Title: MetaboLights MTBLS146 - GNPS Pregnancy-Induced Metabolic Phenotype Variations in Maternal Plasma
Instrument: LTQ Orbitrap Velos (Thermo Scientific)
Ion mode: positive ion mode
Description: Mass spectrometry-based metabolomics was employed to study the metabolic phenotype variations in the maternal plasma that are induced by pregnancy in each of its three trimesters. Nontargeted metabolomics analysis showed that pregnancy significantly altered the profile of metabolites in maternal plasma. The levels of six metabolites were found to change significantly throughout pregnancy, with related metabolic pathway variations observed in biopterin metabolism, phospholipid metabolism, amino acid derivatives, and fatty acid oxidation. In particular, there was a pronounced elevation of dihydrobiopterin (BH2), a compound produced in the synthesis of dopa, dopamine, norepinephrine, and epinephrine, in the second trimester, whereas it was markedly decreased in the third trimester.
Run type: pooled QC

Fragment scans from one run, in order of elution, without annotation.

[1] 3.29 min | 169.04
109.108 / 0.035; 125.129 / 0.047
126.085 / 0.078; 133.111 / 0.034
137.068 / 0.033; 141.036 / 1.000
151.106 / 0.167; 152.028 / 0.314

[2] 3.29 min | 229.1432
83.066 / 0.041; 111.065 / 0.070
129.036 / 0.352; 141.079 / 0.043
142.039 / 0.154; 147.044 / 0.453
193.084 / 0.115; 211.105 / 1.000

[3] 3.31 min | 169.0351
123.159 / 0.063; 125.043 / 0.039
126.053 / 0.071; 127.024 / 0.037
141.035 / 1.000; 142.039 / 0.036
151.098 / 0.144; 151.988 / 0.300

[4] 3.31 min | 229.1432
111.080 / 0.067; 129.052 / 0.334
141.112 / 0.049; 142.124 / 0.177
147.067 / 0.423; 193.118 / 0.111
211.104 / 1.000

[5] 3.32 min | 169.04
123.093 / 0.062; 125.091 / 0.032
126.054 / 0.073; 137.054 / 0.031
141.068 / 1.000; 142.035 / 0.030
151.071 / 0.147; 152.055 / 0.296

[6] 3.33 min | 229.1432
70.082 / 0.034; 111.107 / 0.062
129.095 / 0.352; 141.071 / 0.037
142.131 / 0.177; 147.067 / 0.386
185.058 / 0.031; 193.120 / 0.125
211.117 / 1.000

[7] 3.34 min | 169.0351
109.121 / 0.038; 123.094 / 0.064
125.046 / 0.040; 126.063 / 0.086
141.033 / 1.000; 151.078 / 0.145
151.999 / 0.335

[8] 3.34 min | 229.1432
70.076 / 0.038; 83.074 / 0.053
111.068 / 0.069; 129.071 / 0.363
141.088 / 0.044; 142.079 / 0.221
147.054 / 0.430; 183.004 / 0.030
193.079 / 0.118; 211.106 / 1.000

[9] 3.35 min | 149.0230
93.114 / 0.097; 102.134 / 0.099
103.115 / 0.044; 105.107 / 0.056
117.023 / 0.056; 119.135 / 0.031
120.115 / 0.053; 121.049 / 1.000
131.068 / 0.451; 132.107 / 0.053

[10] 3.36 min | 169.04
125.050 / 0.046; 126.035 / 0.077
141.038 / 1.000; 151.141 / 0.119
152.017 / 0.294

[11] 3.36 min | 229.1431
111.070 / 0.067; 129.079 / 0.378
141.121 / 0.046; 142.107 / 0.242
147.058 / 0.425; 183.106 / 0.034
185.124 / 0.033; 193.120 / 0.127
211.156 / 1.000

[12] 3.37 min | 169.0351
109.108 / 0.037; 123.097 / 0.060
125.138 / 0.031; 126.031 / 0.082
137.082 / 0.034; 141.029 / 1.000
151.057 / 0.156; 151.994 / 0.355

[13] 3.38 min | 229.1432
111.097 / 0.060; 129.103 / 0.329
141.147 / 0.047; 142.134 / 0.244
147.110 / 0.375; 193.173 / 0.135
211.156 / 1.000

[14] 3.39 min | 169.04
123.103 / 0.048; 125.159 / 0.039
126.069 / 0.094; 127.069 / 0.033
141.022 / 1.000; 151.067 / 0.118
151.980 / 0.305

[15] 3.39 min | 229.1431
111.050 / 0.064; 129.094 / 0.353
141.104 / 0.046; 142.121 / 0.300
147.083 / 0.396; 183.033 / 0.032
193.133 / 0.122; 211.137 / 1.000

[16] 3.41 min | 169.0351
109.136 / 0.031; 123.092 / 0.043
125.025 / 0.034; 126.000 / 0.084
127.119 / 0.033; 137.099 / 0.034
141.024 / 1.000; 142.046 / 0.038
151.004 / 0.125; 152.032 / 0.352

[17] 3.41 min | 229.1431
70.081 / 0.059; 83.108 / 0.046
111.074 / 0.069; 124.100 / 0.043
129.067 / 0.337; 141.089 / 0.050
142.087 / 0.346; 147.031 / 0.396
193.107 / 0.112; 211.118 / 1.000

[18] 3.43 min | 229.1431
83.117 / 0.055; 111.070 / 0.058
124.079 / 0.035; 129.064 / 0.330
141.101 / 0.041; 142.113 / 0.396
147.036 / 0.403; 170.085 / 0.036
193.177 / 0.111; 211.119 / 1.000

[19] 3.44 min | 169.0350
123.160 / 0.038; 125.070 / 0.036
126.001 / 0.085; 127.089 / 0.035
141.047 / 1.000; 151.064 / 0.103
151.991 / 0.302

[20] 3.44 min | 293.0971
132.140 / 1.000; 134.161 / 0.032
203.036 / 0.043; 247.134 / 0.734
248.986 / 0.035; 275.231 / 0.046

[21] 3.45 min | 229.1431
70.078 / 0.075; 111.114 / 0.061
129.067 / 0.341; 141.089 / 0.049
142.109 / 0.349; 147.094 / 0.418
170.050 / 0.039; 183.015 / 0.031
193.131 / 0.133; 211.112 / 1.000

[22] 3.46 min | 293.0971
132.142 / 1.000; 202.962 / 0.055
247.073 / 0.761; 249.062 / 0.037
275.054 / 0.068

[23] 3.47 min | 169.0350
123.128 / 0.040; 126.044 / 0.073
141.007 / 1.000; 142.004 / 0.040
151.048 / 0.142; 151.980 / 0.330

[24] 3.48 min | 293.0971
132.140 / 1.000; 202.967 / 0.062
247.090 / 0.795; 249.080 / 0.038
275.050 / 0.066

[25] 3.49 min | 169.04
109.117 / 0.037; 123.138 / 0.043
126.033 / 0.094; 127.142 / 0.039
141.026 / 1.000; 142.138 / 0.036
151.087 / 0.110; 152.037 / 0.326

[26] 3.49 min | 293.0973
114.100 / 0.031; 132.111 / 1.000
134.085 / 0.033; 202.921 / 0.059
247.069 / 0.839; 248.993 / 0.036
275.053 / 0.067

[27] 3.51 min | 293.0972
132.136 / 1.000; 134.113 / 0.033
202.948 / 0.063; 247.061 / 0.802
249.060 / 0.045; 274.989 / 0.071

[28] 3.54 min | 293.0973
132.126 / 1.000; 202.921 / 0.084
247.097 / 0.841; 249.058 / 0.044
265.029 / 0.030; 275.079 / 0.077

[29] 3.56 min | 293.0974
132.153 / 1.000; 202.949 / 0.097
228.983 / 0.033; 247.088 / 0.870
249.072 / 0.037; 275.051 / 0.084

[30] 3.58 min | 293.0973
86.115 / 0.044; 114.112 / 0.036
132.104 / 1.000; 134.159 / 0.035
202.926 / 0.094; 228.937 / 0.030
247.058 / 0.888; 249.061 / 0.040
265.124 / 0.031; 275.084 / 0.091

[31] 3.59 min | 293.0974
132.120 / 1.000; 202.945 / 0.106
247.050 / 0.965; 249.068 / 0.046
264.972 / 0.037; 275.036 / 0.111

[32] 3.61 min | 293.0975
134.171 / 0.033; 159.141 / 0.037
202.975 / 0.121; 228.950 / 0.034
231.003 / 0.040; 247.127 / 1.000
249.072 / 0.047; 265.039 / 0.030
275.089 / 0.115

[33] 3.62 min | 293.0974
114.149 / 0.035; 132.140 / 1.000
202.946 / 0.125; 228.983 / 0.044
231.059 / 0.033; 247.083 / 0.991
248.999 / 0.051; 265.060 / 0.035
275.063 / 0.121

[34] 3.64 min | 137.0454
91.128 / 0.041; 118.985 / 1.000
120.070 / 0.057

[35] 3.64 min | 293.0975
132.118 / 1.000; 159.169 / 0.033
202.955 / 0.132; 228.976 / 0.035
230.992 / 0.038; 247.068 / 0.978
249.090 / 0.050; 264.958 / 0.036
275.018 / 0.119

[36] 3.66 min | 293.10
132.131 / 0.992; 159.125 / 0.037
202.933 / 0.137; 228.995 / 0.037
231.007 / 0.042; 247.081 / 1.000
249.061 / 0.045; 265.011 / 0.037
275.099 / 0.125

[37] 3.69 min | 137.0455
81.067 / 0.054; 93.110 / 0.056
109.080 / 0.189; 118.982 / 1.000
120.103 / 0.056

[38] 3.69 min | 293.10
114.131 / 0.032; 132.144 / 0.981
202.949 / 0.157; 229.042 / 0.047
230.986 / 0.038; 247.048 / 1.000
249.038 / 0.043; 265.020 / 0.044
275.044 / 0.135

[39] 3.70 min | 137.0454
91.080 / 0.048; 95.108 / 0.100
109.115 / 0.272; 118.990 / 1.000
120.030 / 0.056

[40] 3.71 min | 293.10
132.146 / 0.904; 159.121 / 0.043
202.953 / 0.150; 229.063 / 0.036
230.995 / 0.040; 247.084 / 1.000
249.084 / 0.039; 265.018 / 0.036
275.081 / 0.141

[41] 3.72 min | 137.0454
91.120 / 0.057; 109.091 / 0.184
118.956 / 1.000; 120.054 / 0.061

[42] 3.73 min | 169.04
126.066 / 0.105; 141.065 / 1.000
142.051 / 0.034; 151.137 / 0.036
152.041 / 0.341

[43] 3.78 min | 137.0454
91.108 / 0.044; 93.090 / 0.059
95.131 / 0.114; 109.086 / 0.198
119.001 / 1.000; 120.045 / 0.061

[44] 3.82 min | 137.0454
91.112 / 0.059; 95.100 / 0.117
109.122 / 0.247; 119.001 / 1.000
120.162 / 0.062

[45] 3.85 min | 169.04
123.145 / 0.045; 125.094 / 0.034
126.089 / 0.103; 127.049 / 0.043
141.068 / 1.000; 142.044 / 0.045
151.153 / 0.125; 152.052 / 0.354

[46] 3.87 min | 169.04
109.101 / 0.066; 126.048 / 0.071
127.009 / 0.095; 133.011 / 0.037
136.990 / 0.072; 141.028 / 1.000
142.056 / 0.041; 151.028 / 0.202
151.994 / 0.375

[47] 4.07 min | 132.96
86.083 / 0.898; 87.102 / 1.000
88.961 / 0.214

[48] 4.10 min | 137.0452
91.099 / 0.056; 109.082 / 0.171
118.972 / 1.000; 120.040 / 0.100

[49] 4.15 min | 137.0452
91.113 / 0.055; 109.132 / 0.229
119.035 / 1.000; 120.114 / 0.098

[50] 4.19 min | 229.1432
70.078 / 0.031; 111.065 / 0.065
129.045 / 0.341; 141.105 / 0.048
142.077 / 0.161; 147.032 / 0.405
193.096 / 0.107; 196.959 / 0.038
211.118 / 1.000

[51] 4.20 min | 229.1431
70.059 / 0.037; 83.067 / 0.039
111.067 / 0.065; 129.038 / 0.320
141.072 / 0.039; 142.091 / 0.176
147.067 / 0.443; 193.084 / 0.120
196.986 / 0.040; 211.094 / 1.000

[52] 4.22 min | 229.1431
83.113 / 0.046; 111.053 / 0.057
129.045 / 0.354; 141.095 / 0.037
142.095 / 0.156; 147.024 / 0.396
193.099 / 0.119; 197.027 / 0.032
211.102 / 1.000

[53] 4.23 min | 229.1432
111.093 / 0.070; 129.085 / 0.370
141.138 / 0.044; 142.107 / 0.176
147.064 / 0.397; 193.096 / 0.117
196.976 / 0.031; 211.137 / 1.000
211.920 / 0.042

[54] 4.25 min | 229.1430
83.084 / 0.045; 111.095 / 0.074
129.090 / 0.377; 141.097 / 0.044
142.103 / 0.144; 147.085 / 0.411
193.124 / 0.123; 197.017 / 0.037
211.110 / 1.000; 211.796 / 0.042

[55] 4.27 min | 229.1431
83.104 / 0.050; 111.078 / 0.057
129.079 / 0.375; 141.130 / 0.052
142.094 / 0.152; 147.056 / 0.457
193.100 / 0.117; 197.061 / 0.034
211.110 / 1.000

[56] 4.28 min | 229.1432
111.089 / 0.059; 129.111 / 0.343
141.088 / 0.045; 142.099 / 0.170
147.085 / 0.398; 193.141 / 0.107
196.992 / 0.035; 211.107 / 1.000

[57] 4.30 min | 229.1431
70.096 / 0.039; 83.119 / 0.044
111.114 / 0.082; 129.063 / 0.344
141.104 / 0.052; 142.120 / 0.162
147.059 / 0.421; 193.108 / 0.124
197.046 / 0.032; 211.129 / 1.000

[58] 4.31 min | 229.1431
83.111 / 0.049; 129.072 / 0.345
141.103 / 0.040; 142.084 / 0.146
147.045 / 0.412; 193.109 / 0.124
197.031 / 0.034; 201.068 / 0.032
211.116 / 1.000

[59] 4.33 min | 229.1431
83.112 / 0.036; 111.081 / 0.064
129.038 / 0.343; 141.069 / 0.040
142.113 / 0.154; 147.036 / 0.378
193.136 / 0.122; 197.004 / 0.036
211.117 / 1.000

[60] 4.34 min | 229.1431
83.104 / 0.045; 111.061 / 0.052
129.047 / 0.340; 141.095 / 0.041
142.095 / 0.153; 147.043 / 0.426
183.066 / 0.030; 193.110 / 0.101
196.999 / 0.038; 211.107 / 1.000
